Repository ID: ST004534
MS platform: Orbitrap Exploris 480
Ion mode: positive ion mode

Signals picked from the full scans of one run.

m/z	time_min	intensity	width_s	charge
493.424	0.66	1.8e5	9	-
495.979	0.66	1.7e5	9	-
495.941	0.66	1.7e5	9	1
451.339	0.66	1.7e5	9	-
481.883	0.66	1.6e5	9	1
467.903	0.66	1.5e5	9	-
483.367	0.66	1.3e5	9	-
485.914	0.66	1.2e5	9	-
451.231	0.66	1.2e5	9	1
479.350	0.66	1.1e5	9	-
468.440	0.66	1.1e5	9	-
451.379	0.66	1.1e5	9	-
488.339	0.66	9.1e4	9	-
466.395	0.66	8.9e4	9	-
479.267	0.66	8.2e4	9	-
475.410	0.66	7.9e4	9	-
497.305	0.66	7.5e4	9	-
495.240	0.66	7.0e4	9	-
471.897	0.66	7.0e4	9	-
459.381	0.66	6.8e4	9	-
469.862	0.66	6.3e4	9	-
476.237	0.66	5.9e4	9	-
455.278	0.66	5.8e4	9	-
483.918	0.66	4.4e4	9	-
459.325	0.66	4.3e4	4	-
468.541	0.66	4.3e4	9	-
497.383	0.66	4.1e4	8	-
468.373	0.66	3.9e4	9	-
493.461	0.66	3.7e4	9	-
491.224	0.66	3.3e4	8	-
464.431	0.66	3.3e4	9	-
498.343	0.66	3.1e4	7	-
483.291	0.66	3.1e4	6	-
480.215	0.66	3.1e4	7	-
473.274	0.67	1.8e5	9	-
455.315	0.67	1.8e5	9	1
473.850	0.67	1.4e5	9	-
499.242	0.67	1.2e5	9	-
490.864	0.67	1.1e5	9	-
464.451	0.67	1.0e5	9	-
486.915	0.67	9.6e4	9	-
469.206	0.67	9.4e4	9	-
466.352	0.67	9.2e4	9	1
451.426	0.67	8.7e4	9	-
478.235	0.67	8.7e4	9	-
457.329	0.67	8.1e4	9	-
471.261	0.67	7.4e4	4	-
458.292	0.67	7.3e4	9	-
475.848	0.67	7.3e4	9	-
487.870	0.67	7.3e4	9	-
488.978	0.67	7.0e4	9	-
469.366	0.67	6.5e4	9	-
469.901	0.67	6.4e4	7	-
456.420	0.67	6.3e4	9	-
453.298	0.67	6.1e4	9	-
469.072	0.67	6.0e4	9	-
469.257	0.67	5.5e4	9	-
491.983	0.67	5.4e4	9	-
478.322	0.67	5.1e4	7	-
480.332	0.67	4.9e4	9	-
453.338	0.67	4.8e4	9	-
477.846	0.67	4.7e4	8	-
459.216	0.67	4.7e4	9	-
473.239	0.67	4.4e4	9	-
481.917	0.67	3.9e4	6	-
461.934	0.67	3.9e4	8	-
451.174	0.67	3.7e4	7	-
480.082	0.67	3.6e4	6	-
496.221	0.67	3.4e4	9	-
456.403	0.67	3.3e4	9	-
466.271	0.67	3.1e4	7	-
450.182	0.67	2.9e4	7	-
454.462	0.67	2.6e4	9	-
468.476	0.67	2.4e4	8	-
482.368	0.69	1.8e5	9	-
495.382	0.69	1.5e5	9	-
492.949	0.69	1.4e5	9	-
495.327	0.69	1.2e5	9	1
451.303	0.69	1.1e5	9	-
496.420	0.69	9.9e4	4	-
480.549	0.69	9.7e4	9	-
476.409	0.69	9.1e4	9	-
486.264	0.69	9.0e4	9	-
468.412	0.69	8.8e4	9	-
479.332	0.69	8.4e4	9	-
462.393	0.69	8.1e4	9	-
471.366	0.69	8.1e4	5	-
451.212	0.69	7.5e4	9	-
465.317	0.69	7.4e4	9	-
473.196	0.69	6.9e4	9	-
472.312	0.69	6.4e4	9	-
483.384	0.69	5.5e4	9	-
489.357	0.69	5.4e4	9	-
499.376	0.69	5.3e4	9	-
483.221	0.69	5.2e4	9	-
452.519	0.69	5.1e4	9	-
490.388	0.69	4.9e4	9	-
497.200	0.69	4.7e4	9	-
464.338	0.69	4.6e4	9	-
491.391	0.69	4.6e4	9	-
467.244	0.69	3.8e4	9	-
455.369	0.69	3.8e4	4	-
494.316	0.69	3.7e4	9	-
482.287	0.69	3.6e4	7	-
468.190	0.69	3.6e4	9	-
467.277	0.69	3.5e4	5	-
492.372	0.69	3.3e4	9	-
498.182	0.69	3.0e4	8	-
459.236	0.69	2.7e4	8	-
461.956	0.69	2.4e4	7	-
539.392	0.72	1.5e5	9	-
539.595	0.72	1.4e5	4	-
521.941	0.72	1.1e5	9	-
511.962	0.72	8.8e4	6	-
546.306	0.72	7.5e4	9	-
523.044	0.72	7.0e4	6	-
539.199	0.72	4.9e4	9	-
502.974	0.72	4.9e4	4	-
524.009	0.73	1.3e5	5	-
521.879	0.73	1.2e5	4	-
525.894	0.73	1.1e5	4	-
531.981	0.73	9.8e4	9	-
508.476	0.73	9.0e4	9	2
525.230	0.73	7.0e4	7	-
548.010	0.73	6.2e4	4	-
512.341	0.73	6.1e4	4	-
509.998	0.74	1.7e5	9	-
532.515	0.74	1.5e5	9	-
541.451	0.74	1.4e5	7	-
533.957	0.74	1.4e5	6	-
538.951	0.74	1.3e5	5	-
538.982	0.74	1.2e5	8	-
542.496	0.74	1.1e5	8	-
537.321	0.74	9.2e4	9	-
512.277	0.74	9.1e4	9	-
534.596	0.74	8.0e4	5	-
503.879	0.74	7.2e4	6	-
501.888	0.74	7.1e4	9	-
534.372	0.74	6.9e4	8	-
527.926	0.74	6.8e4	4	-
527.962	0.74	6.4e4	5	-
506.965	0.74	6.0e4	7	-
502.891	0.74	5.8e4	4	-
501.123	0.74	5.1e4	7	-
500.179	0.74	4.3e4	9	-
517.274	0.76	1.9e5	9	-
535.510	0.76	1.3e5	9	-
536.612	0.76	1.2e5	9	-
547.973	0.76	1.2e5	9	-
528.482	0.76	1.1e5	9	-
543.439	0.76	1.1e5	9	-
531.910	0.76	1.0e5	8	-
537.165	0.76	9.5e4	9	-
502.468	0.76	8.5e4	9	-
528.336	0.76	8.0e4	9	-
515.884	0.76	7.5e4	9	-
523.249	0.76	6.3e4	9	-
508.210	0.76	6.3e4	5	-
525.269	0.76	4.8e4	7	-
507.272	0.77	1.8e5	9	-
500.243	0.77	1.7e5	9	-
548.543	0.77	1.7e5	9	-
535.398	0.77	1.7e5	9	-
511.339	0.77	1.7e5	9	-
530.906	0.77	1.5e5	9	-
501.975	0.77	1.5e5	9	-
548.504	0.77	1.5e5	9	-
519.258	0.77	1.3e5	9	-
516.949	0.77	9.9e4	6	-
511.001	0.77	9.9e4	9	-
538.290	0.77	8.8e4	9	-
546.877	0.77	8.8e4	9	-
520.015	0.77	7.3e4	9	-
512.322	0.77	6.8e4	9	-
500.279	0.77	6.4e4	9	-
549.526	0.77	6.3e4	6	-
522.011	0.77	6.2e4	4	-
514.909	0.77	5.8e4	5	-
500.318	0.77	5.2e4	9	-
533.994	0.77	5.0e4	5	-
505.891	0.78	1.8e5	9	2
539.327	0.78	1.8e5	9	1
544.882	0.78	1.6e5	9	-
526.212	0.78	1.3e5	9	-
521.435	0.78	1.2e5	9	-
527.247	0.78	9.5e4	9	-
534.922	0.78	8.7e4	9	-
549.899	0.78	8.0e4	8	-
534.260	0.78	7.3e4	8	-
544.207	0.78	6.4e4	6	3
510.116	0.78	5.8e4	8	-
530.459	0.78	5.5e4	7	-
533.367	0.78	4.6e4	4	-
516.883	0.79	1.3e5	8	-
519.476	0.79	9.1e4	9	-
535.345	0.79	9.0e4	9	-
549.521	0.79	9.0e4	9	-
517.975	0.79	8.4e4	7	-
540.498	0.79	8.2e4	9	-
528.210	0.79	7.3e4	6	-
520.581	0.79	7.2e4	9	-
524.329	0.79	7.2e4	9	-
549.373	0.79	6.2e4	6	-
538.164	0.79	6.0e4	6	-
516.392	0.79	5.7e4	7	-
514.234	0.80	1.8e5	9	1
507.366	0.80	1.8e5	9	-
545.528	0.80	1.3e5	9	-
532.983	0.80	7.1e4	9	-
523.563	0.80	6.5e4	9	-
537.617	0.80	6.0e4	9	-
522.264	0.80	5.7e4	5	-
533.280	0.82	1.9e5	9	1
530.352	0.82	1.7e5	9	-
543.968	0.82	1.4e5	9	-
528.311	0.82	1.2e5	8	-
536.859	0.82	1.0e5	9	-
501.428	0.82	9.9e4	9	-
525.989	0.82	9.5e4	9	-
524.502	0.82	9.1e4	9	-
535.288	0.82	9.0e4	9	-
527.159	0.82	8.9e4	9	-
533.386	0.82	8.5e4	9	-
521.309	0.82	8.4e4	9	-
539.978	0.82	8.2e4	9	-
542.406	0.82	8.2e4	9	2
532.469	0.82	7.2e4	8	-
529.913	0.82	7.0e4	9	-
523.397	0.82	6.7e4	8	-
535.922	0.82	6.5e4	9	-
513.374	0.82	5.2e4	9	-
545.280	0.82	5.2e4	6	-
502.497	0.82	5.0e4	9	-
514.882	0.83	1.9e5	9	-
525.901	0.83	1.8e5	4	-
541.170	0.83	1.7e5	9	-
510.347	0.83	1.4e5	9	-
503.301	0.83	1.1e5	9	-
532.861	0.83	9.9e4	9	-
520.403	0.83	9.1e4	9	-
528.410	0.83	8.8e4	9	-
523.110	0.83	7.9e4	6	-
508.278	0.83	7.9e4	9	-
544.477	0.83	7.6e4	9	-
518.984	0.83	6.0e4	4	-
501.338	0.83	5.9e4	4	-
529.460	0.84	1.8e5	9	-
521.492	0.84	1.8e5	9	1
543.329	0.84	1.6e5	9	-
501.922	0.84	1.5e5	9	-
540.960	0.84	1.5e5	9	-
526.483	0.84	1.4e5	9	-
546.491	0.84	1.4e5	9	-
538.082	0.84	1.2e5	5	-
541.871	0.84	1.1e5	9	-
515.096	0.84	1.0e5	6	-
517.914	0.84	8.9e4	5	-
501.303	0.84	8.9e4	9	-
530.273	0.84	7.6e4	9	-
531.169	0.85	1.8e5	6	-
519.890	0.85	1.7e5	9	-
525.249	0.85	1.6e5	9	-
517.011	0.85	1.3e5	4	3
534.420	0.85	1.3e5	9	-
500.379	0.85	1.3e5	9	-
523.511	0.85	1.2e5	4	-
544.090	0.85	1.1e5	4	-
523.020	0.85	9.7e4	8	2
532.235	0.85	8.0e4	9	-
518.156	0.85	8.0e4	5	3
536.356	0.85	7.6e4	9	-
543.541	0.85	7.1e4	9	-
527.368	0.85	6.9e4	8	-
542.292	0.85	6.2e4	9	-
534.311	0.85	5.9e4	5	-
574.973	0.89	1.3e5	9	-
593.402	0.89	1.1e5	9	-
558.488	0.89	9.8e4	9	-
591.022	0.89	9.4e4	9	-
559.132	0.89	9.1e4	9	-
568.799	0.89	9.1e4	4	-
584.987	0.89	6.9e4	9	-
552.887	0.89	6.7e4	4	-
589.164	0.90	1.8e5	9	-
554.392	0.90	1.8e5	9	-
572.507	0.90	1.2e5	9	-
552.635	0.90	1.1e5	9	-
586.564	0.90	9.8e4	9	-
565.911	0.90	9.6e4	9	-
551.461	0.90	8.5e4	5	-
589.403	0.90	7.2e4	5	-
573.306	0.90	5.4e4	7	-
584.546	0.91	1.9e5	9	-
590.557	0.91	1.7e5	9	-
575.412	0.91	1.5e5	9	-
550.891	0.91	1.5e5	8	-
570.955	0.91	1.3e5	9	-
580.497	0.91	1.3e5	9	-
581.225	0.91	1.2e5	9	-
595.604	0.91	1.2e5	9	-
572.343	0.91	1.1e5	9	-
550.416	0.91	9.8e4	9	-
566.604	0.91	9.6e4	9	-
553.300	0.91	8.4e4	9	-
592.433	0.91	7.6e4	8	-
553.574	0.91	6.9e4	9	-
589.343	0.91	6.7e4	9	-
555.480	0.91	5.7e4	9	-
565.476	0.92	1.8e5	9	-
594.976	0.92	1.5e5	9	-
558.558	0.92	1.4e5	9	-
567.947	0.92	1.3e5	9	-
580.233	0.92	1.3e5	9	-
550.970	0.92	1.3e5	9	-
564.320	0.92	1.3e5	9	-
576.105	0.92	7.3e4	8	-
584.104	0.92	6.5e4	5	-
561.939	0.93	1.9e5	9	-
570.386	0.93	1.5e5	9	-
588.374	0.93	1.3e5	9	-
588.502	0.93	9.2e4	9	-
596.475	0.93	9.2e4	9	-
580.349	0.93	8.4e4	9	-
566.442	0.93	8.0e4	9	-
563.378	0.95	1.7e5	9	-
555.167	0.95	1.6e5	9	-
570.041	0.95	8.1e4	4	-
585.013	0.95	7.8e4	5	-
591.562	0.95	6.1e4	9	-
559.382	0.95	5.0e4	6	-
569.569	0.96	1.8e5	9	-
552.483	0.96	1.8e5	9	-
592.396	0.96	1.6e5	9	-
573.388	0.96	1.2e5	6	-
583.441	0.96	1.1e5	9	-
560.438	0.96	1.1e5	9	-
567.526	0.96	1.1e5	9	-
570.529	0.96	1.1e5	9	-
589.256	0.96	8.4e4	8	-
593.122	0.96	7.1e4	9	-
550.520	0.96	6.1e4	9	-
577.591	0.97	1.9e5	9	-
585.481	0.97	1.6e5	9	-
559.323	0.97	1.4e5	9	-
554.462	0.97	1.3e5	9	-
593.330	0.97	1.1e5	9	-
559.999	0.97	1.0e5	4	-
577.416	0.97	1.0e5	9	-
555.364	0.97	9.8e4	9	-
555.314	0.97	9.7e4	9	-
560.264	0.97	8.8e4	9	-
555.240	0.97	8.0e4	9	-
566.942	0.97	6.9e4	9	-
552.078	0.98	2.0e5	9	1
554.514	0.98	1.7e5	9	-
551.271	0.98	1.6e5	9	-
574.357	0.98	1.5e5	9	-
551.282	0.98	1.3e5	9	-
593.438	0.98	1.2e5	9	2
597.216	0.98	1.2e5	9	-
575.317	0.98	1.1e5	9	-
564.537	0.98	9.8e4	9	-
578.152	0.98	9.5e4	8	-
589.378	0.98	8.0e4	5	-
597.083	0.98	8.0e4	9	-
583.920	0.98	8.0e4	9	-
578.339	0.98	7.6e4	9	-
597.520	0.99	1.8e5	9	-
598.489	0.99	1.7e5	9	-
578.910	0.99	1.5e5	9	-
576.575	0.99	1.4e5	9	-
576.994	0.99	1.3e5	9	3
596.042	0.99	1.2e5	9	-
570.318	0.99	1.2e5	9	-
563.031	0.99	1.1e5	5	-
591.571	0.99	1.1e5	9	-
560.473	0.99	1.1e5	9	-
561.030	0.99	1.0e5	4	-
573.559	0.99	9.5e4	9	-
594.365	0.99	8.4e4	5	-
566.491	0.99	6.4e4	4	-
554.931	0.99	5.0e4	9	-
559.199	1.01	1.8e5	9	-
585.448	1.01	1.6e5	9	-
550.257	1.01	1.6e5	9	1
576.413	1.01	1.5e5	9	-
562.035	1.01	1.5e5	9	-
572.473	1.01	1.4e5	9	-
581.368	1.01	1.2e5	9	-
565.282	1.01	1.0e5	9	-
568.040	1.01	9.6e4	9	-
569.455	1.01	9.0e4	6	-
578.552	1.01	8.2e4	9	-
585.376	1.01	7.9e4	7	-
578.447	1.02	1.5e5	9	-
553.458	1.02	1.4e5	9	-
587.405	1.02	1.2e5	9	-
573.214	1.02	1.0e5	9	-
553.995	1.02	1.0e5	9	-
594.397	1.02	9.7e4	9	-
